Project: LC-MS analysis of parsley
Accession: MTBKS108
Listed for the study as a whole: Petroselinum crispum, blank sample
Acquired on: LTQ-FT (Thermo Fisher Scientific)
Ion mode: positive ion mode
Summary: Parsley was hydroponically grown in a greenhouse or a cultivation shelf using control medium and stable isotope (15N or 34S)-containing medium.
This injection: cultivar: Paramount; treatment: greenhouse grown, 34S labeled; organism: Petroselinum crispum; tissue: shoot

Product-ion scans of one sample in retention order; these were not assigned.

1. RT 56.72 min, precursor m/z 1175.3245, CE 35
strong (>30%): 1158.4573 1129.9641

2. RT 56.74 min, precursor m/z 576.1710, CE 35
strong (>30%): 395.0294
weak (<5%): 558.4171 557.4345 358.9796 255.1637

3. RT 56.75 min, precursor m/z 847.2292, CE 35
strong (>30%): 829.1718 453.2357 395.1410
medium (5-30%): 811.0150 702.9567 685.3906 683.0329 665.0148 647.1546 599.2830 541.2381 435.1664 417.0726 398.9495 377.1369 291.0412 273.1267 270.9766 255.1582
weak (<5%): 684.3748 646.4588 580.7906 518.6731 359.2138 309.1896

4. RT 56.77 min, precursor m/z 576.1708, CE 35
strong (>30%): 394.9725
medium (5-30%): 558.3171
weak (<5%): 359.0502 255.0501

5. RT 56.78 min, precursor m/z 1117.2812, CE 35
strong (>30%): 737.3726 641.4568 616.9479 599.4054 585.3040 581.3125 449.0542 341.3893

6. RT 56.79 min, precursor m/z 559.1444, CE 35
strong (>30%): 542.3282 541.3259
medium (5-30%): 543.4271 516.2198 494.8170 489.0313 477.8756 453.4474 436.0664 398.9193 340.1873 218.8375

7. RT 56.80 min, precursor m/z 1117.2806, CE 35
strong (>30%): 1099.3818 1098.4540 789.4158 599.2849

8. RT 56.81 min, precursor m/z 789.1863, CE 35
strong (>30%): 753.1066 395.0594
medium (5-30%): 771.0923 745.0397 727.1199 703.1371 685.1437 625.1066 607.0587 541.0182 425.1169 377.1161 359.0528 273.1807 255.1174 231.0912
weak (<5%): 589.0982 503.0751 339.0917 320.9816 291.0195

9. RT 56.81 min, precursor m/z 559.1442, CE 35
strong (>30%): 543.0533 541.9818 514.3326 453.9850
medium (5-30%): 475.3286 397.8876 396.4246 382.1493 231.0989

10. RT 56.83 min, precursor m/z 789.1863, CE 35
strong (>30%): 753.0666 727.1094 607.0905 395.0538
medium (5-30%): 771.2252 770.6066 685.1561 625.1612 541.1963 503.0723 425.1122 377.0470 359.0677 339.0449 320.9956 273.1135 254.9839 231.0440
weak (<5%): 703.0703 589.0797 540.5864 443.0189

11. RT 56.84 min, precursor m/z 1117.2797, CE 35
strong (>30%): 988.5505 617.0563 600.2983 391.1413

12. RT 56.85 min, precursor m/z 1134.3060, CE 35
strong (>30%): 1089.7620

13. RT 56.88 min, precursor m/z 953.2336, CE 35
strong (>30%): 908.4485 893.7820

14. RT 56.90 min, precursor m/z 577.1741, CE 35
strong (>30%): 396.1308 394.9057
medium (5-30%): 559.9919 559.2967 360.2668 358.6921
weak (<5%): 545.3477 541.4311 442.1378 431.1275 411.6546 256.2649 166.1798 164.8279

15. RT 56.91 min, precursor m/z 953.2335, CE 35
strong (>30%): 799.6655 772.5164

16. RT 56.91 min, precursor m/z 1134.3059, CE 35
strong (>30%): 864.5190

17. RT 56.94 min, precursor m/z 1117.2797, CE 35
strong (>30%): 1074.3702 1061.6665

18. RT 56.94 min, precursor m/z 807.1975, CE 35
strong (>30%): 789.4916 611.2242 559.2081 510.2571 449.3622 271.0215
medium (5-30%): 774.5801 773.8940 753.3732 672.5001 663.5883 631.4612 612.7243 558.3472 541.2039 519.4319 518.7629 288.9833

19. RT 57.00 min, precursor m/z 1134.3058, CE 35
strong (>30%): 681.6032

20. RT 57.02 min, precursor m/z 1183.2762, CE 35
strong (>30%): 1165.0875 1138.6565 395.1362
medium (5-30%): 1121.2822 1097.6027 789.3231 788.5710 753.0026 625.0807 607.0401 541.0464 377.0255

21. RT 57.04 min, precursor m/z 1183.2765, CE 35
strong (>30%): 789.0073 394.9634
medium (5-30%): 1165.6316 1164.4355 1139.3186 1061.2646 1018.3873 981.0431 934.8644 789.6104 752.6989 726.9769 718.8511 691.1860 607.2520

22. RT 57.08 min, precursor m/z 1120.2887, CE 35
strong (>30%): 957.6705 955.8932 705.6639

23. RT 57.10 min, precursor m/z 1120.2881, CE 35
strong (>30%): 718.2771 470.3212

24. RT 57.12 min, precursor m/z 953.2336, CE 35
strong (>30%): 937.7763

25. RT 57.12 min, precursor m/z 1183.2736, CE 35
strong (>30%): 936.1315 790.0242 789.3026 541.1485 419.8976 396.2440 376.9010

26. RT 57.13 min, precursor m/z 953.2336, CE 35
strong (>30%): 672.2687 518.9269

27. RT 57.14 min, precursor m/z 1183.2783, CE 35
strong (>30%): 1140.2711 1043.7061 935.6342 790.3726 607.2946 542.3979 359.8041

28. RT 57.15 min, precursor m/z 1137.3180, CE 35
strong (>30%): 1119.6670 1088.3792 606.3328 557.9999 394.6770

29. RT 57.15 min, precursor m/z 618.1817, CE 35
strong (>30%): 568.0414 491.7311 461.4573 442.2582 430.3641 315.2852 279.0053
medium (5-30%): 256.1847

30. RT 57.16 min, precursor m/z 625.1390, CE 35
strong (>30%): 607.5446 606.8342 581.2094 532.2414 463.1645 398.7339 377.1241 320.9483
medium (5-30%): 596.9719 539.3655 501.2115 415.1358 394.7884 335.0005 312.2600 296.9895 261.0054 254.8841 246.7629 234.9112 231.0730 207.0937 188.9091

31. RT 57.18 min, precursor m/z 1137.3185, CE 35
strong (>30%): 867.3639
medium (5-30%): 979.0201 578.9122 541.1934 395.0211

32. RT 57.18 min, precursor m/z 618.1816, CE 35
strong (>30%): 546.4686 454.2960 452.7834
medium (5-30%): 600.0682

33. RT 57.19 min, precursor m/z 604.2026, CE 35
strong (>30%): 487.5532 395.2429
medium (5-30%): 456.2827 455.1564

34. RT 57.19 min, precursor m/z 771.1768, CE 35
strong (>30%): 271.1144
medium (5-30%): 752.7643 727.1517 685.0812 519.0818 425.3223 377.1378 301.1355
weak (<5%): 667.1600 588.9693 523.4212 433.3538 395.2810 255.1517

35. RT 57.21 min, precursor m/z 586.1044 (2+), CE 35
strong (>30%): 464.2808
medium (5-30%): 612.8748 568.3397 542.4214 465.4163 463.1597 462.3334 451.4062 405.3207 395.0321
weak (<5%): 1023.7286 577.4307 567.3467 541.2930 503.6771 495.2728 483.0165 452.3927

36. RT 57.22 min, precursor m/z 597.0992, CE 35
strong (>30%): 553.1115 433.0847
medium (5-30%): 511.0593 449.8759 439.3165 431.7446 388.9028 371.0598
weak (<5%): 578.3996 569.4247 539.1501 493.3415 445.3945 347.0718

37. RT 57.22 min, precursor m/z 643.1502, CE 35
strong (>30%): 626.4197 599.4266 514.4688 395.1401
medium (5-30%): 625.5310 624.1503 611.3070 606.9545 598.2348 560.1213 543.3302 539.1935 518.2357 492.3773 397.4832 384.8835 377.2476 340.7601 339.3550 328.0959 311.1837 301.1737 297.2568 291.0652 255.0896 227.2274 202.9910
weak (<5%): 259.3239

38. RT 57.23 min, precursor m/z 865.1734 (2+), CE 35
strong (>30%): 847.1111 731.3748 686.4514 683.1789 618.2965 519.0992 506.2162 369.5413 270.9407
medium (5-30%): 793.0339 710.2675

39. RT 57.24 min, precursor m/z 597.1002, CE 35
strong (>30%): 553.1477 433.0411
medium (5-30%): 511.1429 451.0115 389.1945
weak (<5%): 515.5803

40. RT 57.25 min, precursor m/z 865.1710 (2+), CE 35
strong (>30%): 850.5964 835.9603 821.4073 813.7494 685.2526 634.5767 617.3560 547.2067 519.2388 350.1935
medium (5-30%): 833.5491 767.8873 712.2958 703.1382 471.4341 270.9995

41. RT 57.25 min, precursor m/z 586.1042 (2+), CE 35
strong (>30%): 464.2180
medium (5-30%): 611.9709 541.4908 469.4148 465.2981 463.2142 462.1959 451.3287 395.0589
weak (<5%): 568.2838 567.3222 420.3396

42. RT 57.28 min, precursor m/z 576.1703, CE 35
strong (>30%): 395.0073
medium (5-30%): 558.2408
weak (<5%): 358.9740 255.0091

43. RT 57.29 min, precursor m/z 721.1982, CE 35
strong (>30%): 519.0355 271.0992
weak (<5%): 473.2502

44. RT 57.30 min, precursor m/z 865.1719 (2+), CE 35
strong (>30%): 1010.1752 846.6092 730.4093 701.0182 657.1048 519.3604 503.4516 497.2345 313.0331 302.9442 271.2065
medium (5-30%): 847.6180 832.7722 736.3005 719.3525 685.3140 599.4048 598.2211 585.8635 550.5017 546.9509 542.6923 533.2716 415.1654 281.2550

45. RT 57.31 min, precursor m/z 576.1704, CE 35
strong (>30%): 394.9839
medium (5-30%): 558.6678
weak (<5%): 558.0314 359.0900 255.1337

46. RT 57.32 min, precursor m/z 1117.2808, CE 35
strong (>30%): 954.5043 617.2995 599.3578

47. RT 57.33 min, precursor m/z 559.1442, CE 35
strong (>30%): 544.3307 542.1806 541.2468 532.3658 528.1752 525.2874 516.4503 493.2665 479.1768 477.5552 460.9759 456.3924 394.6763 358.0237 353.4164 286.0604
medium (5-30%): 551.3798 519.9620 513.4691 499.8033 498.3377 461.8676 444.2173 391.4098 375.3441 338.0755 327.2217 237.1913

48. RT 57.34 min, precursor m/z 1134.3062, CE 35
strong (>30%): 1116.0616 999.4294 782.4347

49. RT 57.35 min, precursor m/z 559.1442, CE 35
strong (>30%): 542.3771 541.3644 394.7955 271.0701
medium (5-30%): 543.2599 529.2842 524.1760 502.4730 498.0411 497.0784 492.7099 486.4605 475.3376 474.1433 471.4155 457.2944 455.2372 445.3650 442.4427 390.1708 378.1057 359.0838 339.3396 321.2271 293.3210 289.3249 230.9975 217.0747

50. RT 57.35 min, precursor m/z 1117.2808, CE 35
strong (>30%): 617.1539
medium (5-30%): 794.2599 777.1209
weak (<5%): 1099.5056 1081.2864 845.3967 816.6406 589.1515 419.1974

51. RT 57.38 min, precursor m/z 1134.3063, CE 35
strong (>30%): 1097.7225 566.3009
medium (5-30%): 1098.5709
